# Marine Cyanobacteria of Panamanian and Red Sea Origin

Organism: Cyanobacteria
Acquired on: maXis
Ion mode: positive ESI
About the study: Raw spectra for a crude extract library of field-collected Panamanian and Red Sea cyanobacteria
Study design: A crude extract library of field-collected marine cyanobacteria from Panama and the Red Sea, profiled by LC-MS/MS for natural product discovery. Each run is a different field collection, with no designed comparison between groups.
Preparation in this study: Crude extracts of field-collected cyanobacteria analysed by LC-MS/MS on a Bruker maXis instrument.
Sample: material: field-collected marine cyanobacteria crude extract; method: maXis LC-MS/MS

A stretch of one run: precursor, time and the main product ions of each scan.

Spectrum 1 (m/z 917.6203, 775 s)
mz,intensity
305.1021,12
306.1020,12
321.1304,18
351.1066,25
360.1860,14
860.5878,11
914.5948,43
914.6501,22
915.6187,34
917.6304,100

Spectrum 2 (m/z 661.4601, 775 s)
mz,intensity
187.0751,21
269.1008,35
372.2371,24
390.2433,35
404.2200,23
405.2275,16
489.3198,14
549.3443,15
659.4868,19
661.4636,100

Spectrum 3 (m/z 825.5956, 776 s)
mz,intensity
269.1010,14
317.2188,13
332.1480,22
334.1635,33
352.1776,24
477.3194,26
768.5347,14
770.5488,22
823.5402,21
825.5961,100

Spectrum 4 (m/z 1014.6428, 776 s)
mz,intensity
349.1285,30
352.1967,17
367.1328,23
398.1897,16
416.2038,18
417.2144,16
954.6790,14
955.6551,27
1012.7018,29
1014.6433,100

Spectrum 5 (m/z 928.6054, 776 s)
mz,intensity
326.1743,5
344.1838,8
372.1799,8
390.1902,9
391.1934,6
607.2499,5
653.2909,5
868.5887,11
869.6045,7
928.6118,100

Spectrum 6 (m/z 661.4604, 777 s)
mz,intensity
177.0897,18
208.0768,19
232.0755,20
269.1009,25
373.2033,17
390.2459,44
404.2224,31
405.2278,18
659.4957,28
661.4648,100

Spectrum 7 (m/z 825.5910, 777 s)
mz,intensity
288.1608,15
334.1618,32
361.2119,14
477.3194,39
478.3247,14
486.3559,22
719.4830,16
768.5341,16
823.5922,15
825.5944,100

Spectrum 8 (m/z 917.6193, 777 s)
mz,intensity
245.0829,15
293.1715,17
351.1082,27
378.1810,17
518.2169,13
625.2178,19
685.4635,15
914.5975,30
915.6245,58
917.6290,100

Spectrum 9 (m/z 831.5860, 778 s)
mz,intensity
259.0978,6
277.1081,9
295.1191,9
332.1525,4
334.1666,7
719.4672,9
770.5477,5
828.5566,16
829.5797,21
831.5919,100

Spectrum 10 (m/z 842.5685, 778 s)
mz,intensity
122.0960,10
300.1534,11
318.1696,11
328.1560,9
346.1654,21
782.5479,14
783.5659,15
839.6403,14
840.6076,9
842.5750,100

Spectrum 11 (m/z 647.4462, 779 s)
mz,intensity
211.0597,15
358.2190,13
363.1778,11
372.2361,16
390.2470,100
391.2520,19
392.2491,9
423.1970,10
535.3250,12
647.4507,80

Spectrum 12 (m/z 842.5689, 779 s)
mz,intensity
122.0950,5
300.1579,5
318.1672,11
328.1540,7
346.1639,21
347.1665,6
364.1738,7
782.5565,12
783.5639,8
842.5740,100

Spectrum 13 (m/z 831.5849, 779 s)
mz,intensity
259.0963,6
277.1062,12
295.1159,15
316.1608,7
607.3750,6
719.4718,12
720.4807,8
828.5578,13
829.5917,24
831.5921,100

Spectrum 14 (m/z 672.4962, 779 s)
mz,intensity
97.0115,10
159.1164,7
188.0524,17
358.2167,12
370.2151,8
372.2343,14
390.2464,100
391.2477,31
670.5106,10
672.5017,10

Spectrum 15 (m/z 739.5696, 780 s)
mz,intensity
134.0960,31
188.0533,100
189.0547,16
190.0545,11
219.0956,33
251.0895,13
308.1466,27
572.3931,12
632.4164,16
684.5158,17

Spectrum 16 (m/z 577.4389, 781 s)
mz,intensity
133.1013,3
237.1444,3
253.1414,3
295.1897,15
296.1958,4
453.3132,3
535.3922,8
575.3669,5
575.4186,8
577.4432,100

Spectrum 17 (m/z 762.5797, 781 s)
mz,intensity
122.0964,14
306.1316,13
364.1809,12
492.3275,19
538.3389,26
648.4150,21
650.4588,25
759.5820,12
760.5270,52
762.5847,100

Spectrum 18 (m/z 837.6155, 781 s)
mz,intensity
300.1595,37
318.1718,41
328.1530,40
346.1643,100
364.1768,71
476.3016,26
670.4268,31
782.5521,51
834.5479,23
835.5585,26

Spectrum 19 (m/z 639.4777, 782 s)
mz,intensity
151.0732,23
178.0696,26
179.0705,37
197.0809,18
207.0661,29
225.0763,100
226.0797,29
355.2133,17
388.2271,54
467.3349,32

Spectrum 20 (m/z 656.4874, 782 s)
mz,intensity
179.0699,17
207.0636,23
225.0754,100
437.2130,22
467.3340,27
489.3155,20
544.3592,17
546.3735,16
549.3383,37
656.4863,44

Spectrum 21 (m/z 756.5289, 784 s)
mz,intensity
118.1219,12
122.0960,15
146.1188,5
320.1485,12
711.3821,19
712.3781,20
713.3752,9
753.5812,7
753.6302,5
756.5396,100

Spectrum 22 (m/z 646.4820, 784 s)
mz,intensity
372.2322,19
373.2353,7
388.2284,8
389.2357,11
390.2458,100
391.2473,21
392.2453,7
644.4741,8
644.5123,10
646.4811,7

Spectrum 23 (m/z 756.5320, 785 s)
mz,intensity
256.1321,7
274.1443,7
292.1577,7
302.1382,9
320.1506,20
472.2668,6
584.3931,11
644.4164,8
696.5165,11
756.5398,100

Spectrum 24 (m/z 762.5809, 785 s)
mz,intensity
122.0972,33
123.0924,13
124.0860,12
128.1078,23
538.3323,19
604.4558,12
650.4673,9
758.5460,33
759.5677,23
762.5889,100

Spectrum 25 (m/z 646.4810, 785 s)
mz,intensity
141.0345,6
358.2206,10
359.2252,6
372.2347,25
373.2416,6
389.2355,7
390.2478,100
391.2493,27
392.2497,13
646.4884,6

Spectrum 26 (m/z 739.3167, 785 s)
mz,intensity
134.0972,25
188.0528,100
189.0561,26
225.0751,26
391.2849,31
575.4297,18
627.4387,22
737.5195,27
737.6020,16
739.3220,30

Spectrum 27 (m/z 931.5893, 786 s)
mz,intensity
503.2449,17
565.2455,37
566.2501,19
593.2764,39
607.2527,35
608.2574,14
653.2970,36
885.5494,14
929.6423,17
931.5950,100

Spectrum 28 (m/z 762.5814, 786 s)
mz,intensity
122.0953,20
247.0955,16
265.1070,20
538.3441,19
604.4570,15
650.4632,22
758.5451,50
759.5430,34
760.5483,14
762.5886,100

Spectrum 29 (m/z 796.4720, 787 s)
mz,intensity
382.0682,13
400.0813,28
401.0813,24
512.2059,100
514.2056,25
624.3270,34
625.3326,16
626.3289,17
793.5575,23
796.4754,77

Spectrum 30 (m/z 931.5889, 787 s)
mz,intensity
503.2443,16
565.2432,36
566.2496,16
593.2761,38
594.2790,12
607.2529,25
608.2577,12
653.2972,28
885.5535,13
931.5934,100

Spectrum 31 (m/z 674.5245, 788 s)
mz,intensity
97.0090,18
340.2145,12
390.2451,100
391.2500,41
420.2166,17
450.2852,10
654.5147,11
672.4790,13
672.5142,11
672.6112,10

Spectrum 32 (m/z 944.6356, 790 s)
mz,intensity
146.1136,27
300.1603,28
349.1275,34
377.1218,25
435.1955,24
625.2219,25
887.5746,54
941.6498,40
942.6357,47
944.6435,100

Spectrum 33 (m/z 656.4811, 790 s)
mz,intensity
179.0672,12
207.0629,25
225.0748,46
390.2451,13
432.2428,12
544.3600,34
545.3565,11
546.3781,18
549.3401,24
656.4860,100

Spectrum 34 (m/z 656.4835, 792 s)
mz,intensity
207.0645,34
225.0769,84
292.1360,28
434.2544,37
489.3196,25
544.3569,49
546.3778,44
549.3375,31
601.4454,33
656.4872,100

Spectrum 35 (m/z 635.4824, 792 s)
mz,intensity
207.0636,7
225.0757,6
280.1230,6
282.1280,5
353.2351,9
632.4885,7
632.6511,5
633.4188,16
633.4582,8
635.4866,100

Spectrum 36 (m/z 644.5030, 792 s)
mz,intensity
177.0875,100
193.1187,51
337.2332,31
338.2372,24
372.2285,21
390.2489,29
409.2899,32
497.3825,57
498.3871,27
569.4323,18

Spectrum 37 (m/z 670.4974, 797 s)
mz,intensity
122.0950,5
334.1237,8
372.2378,5
428.2443,5
446.2483,18
558.3752,27
559.3714,13
560.3791,5
668.6059,5
670.4985,100

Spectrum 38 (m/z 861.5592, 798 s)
mz,intensity
261.1149,9
275.0834,10
311.1111,15
351.1036,10
689.4213,10
801.5428,15
858.6108,13
859.5437,9
859.6142,14
861.5657,100

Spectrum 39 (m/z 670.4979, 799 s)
mz,intensity
334.1242,5
390.2562,5
446.2523,11
446.3927,4
447.2489,4
558.3759,35
559.3788,13
563.3526,4
668.6115,4
670.5022,100

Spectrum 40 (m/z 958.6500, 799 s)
mz,intensity
303.1236,10
331.1170,16
344.1804,10
349.1293,26
406.1879,13
898.6378,18
900.6447,12
901.6010,14
956.6423,38
958.6603,100

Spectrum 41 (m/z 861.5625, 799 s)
mz,intensity
247.0942,13
269.0810,12
275.0876,16
293.0980,15
311.1113,21
351.1040,27
803.5568,15
858.6140,23
859.6049,21
861.5679,100

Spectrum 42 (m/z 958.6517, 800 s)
mz,intensity
303.1275,11
321.1275,11
349.1269,27
350.1288,8
367.1402,8
898.6312,11
901.6036,12
955.5931,9
956.6464,32
958.6602,100

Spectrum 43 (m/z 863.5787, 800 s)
mz,intensity
247.0999,13
265.1080,10
287.0861,11
311.1129,21
333.1036,15
351.1102,18
801.5478,15
803.5638,23
861.5706,63
863.5899,100

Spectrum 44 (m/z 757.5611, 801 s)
mz,intensity
274.1482,5
431.2527,12
432.2347,10
433.2406,5
515.3797,22
516.3893,7
561.3896,6
645.4441,12
755.5872,5
757.5715,100

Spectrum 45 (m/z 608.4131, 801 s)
mz,intensity
150.0906,8
283.2529,5
327.2118,5
354.2795,6
605.4243,11
605.5889,6
606.4242,6
606.4951,9
606.7022,6
608.4195,100

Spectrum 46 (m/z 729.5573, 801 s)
mz,intensity
146.1174,100
147.1201,8
177.0529,8
416.4626,7
655.5423,7
685.4337,8
726.4974,13
726.6049,15
727.6771,13
729.5665,77

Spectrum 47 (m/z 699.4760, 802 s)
mz,intensity
358.2161,3
372.2329,3
390.2453,7
527.4099,11
528.4139,4
613.4426,35
613.5775,3
614.4470,15
615.4517,4
699.4818,100

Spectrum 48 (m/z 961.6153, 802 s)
mz,intensity
303.1251,9
331.1208,8
349.1285,20
367.1375,9
898.6375,8
902.6138,8
957.6479,9
958.6586,61
959.6657,46
961.6224,100

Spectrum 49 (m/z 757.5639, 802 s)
mz,intensity
376.2461,4
431.2545,6
432.2370,5
515.3828,17
544.3710,6
645.4429,14
646.4510,5
647.4542,4
755.5627,4
757.5717,100

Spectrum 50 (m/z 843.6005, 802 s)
mz,intensity
305.1552,8
429.2841,9
565.2453,14
734.5099,8
761.5986,12
783.5894,22
784.5839,8
840.6686,16
841.6419,11
843.6060,100

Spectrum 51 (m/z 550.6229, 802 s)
mz,intensity
131.0910,5
181.0478,5
199.0600,4
298.3503,6
311.1803,4
548.5386,7
550.6277,100

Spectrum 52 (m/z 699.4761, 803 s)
mz,intensity
372.2365,7
390.2496,8
391.2439,5
527.4053,8
613.4482,25
614.4495,12
615.4416,4
653.4956,4
696.4796,4
699.4824,100

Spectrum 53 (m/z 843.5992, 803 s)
mz,intensity
279.0884,12
593.2789,13
601.4244,7
731.4857,6
761.5969,9
783.5901,16
784.5837,14
840.6312,8
841.6329,12
843.6055,100

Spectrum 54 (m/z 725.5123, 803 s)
mz,intensity
109.0292,8
311.2942,10
469.2870,8
497.3136,12
498.3155,8
721.5501,12
722.5569,13
723.5015,10
723.6271,7
725.5198,100

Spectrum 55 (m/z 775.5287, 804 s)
mz,intensity
267.0877,6
551.2852,6
589.3267,5
605.4028,5
663.4111,24
664.4144,10
665.4198,5
719.4824,5
773.5971,5
775.5363,100

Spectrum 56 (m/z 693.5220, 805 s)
mz,intensity
163.0791,8
353.2250,9
369.2248,8
411.2727,6
412.2799,6
689.5565,5
691.4703,17
691.6357,9
693.5270,100

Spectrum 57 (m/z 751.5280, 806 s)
mz,intensity
185.0393,3
237.2210,2
311.2562,5
313.2734,3
495.2962,19
496.2968,4
497.3105,23
498.3137,4
749.5098,3
751.5364,100

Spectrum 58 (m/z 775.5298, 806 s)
mz,intensity
221.0788,5
239.0898,6
267.0888,15
285.0972,10
495.4345,6
663.4109,16
664.4163,7
665.4223,5
719.4752,5
775.5347,100

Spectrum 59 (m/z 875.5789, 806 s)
mz,intensity
259.0946,13
277.1099,9
305.1048,25
323.1124,13
703.4349,10
812.5984,10
815.5659,11
872.6253,56
873.6298,32
875.5854,100

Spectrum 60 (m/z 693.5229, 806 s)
mz,intensity
130.1582,3
215.1559,3
282.2707,3
411.2734,7
412.2758,4
689.5568,4
691.4556,8
691.5216,6
691.6406,3
693.5295,100
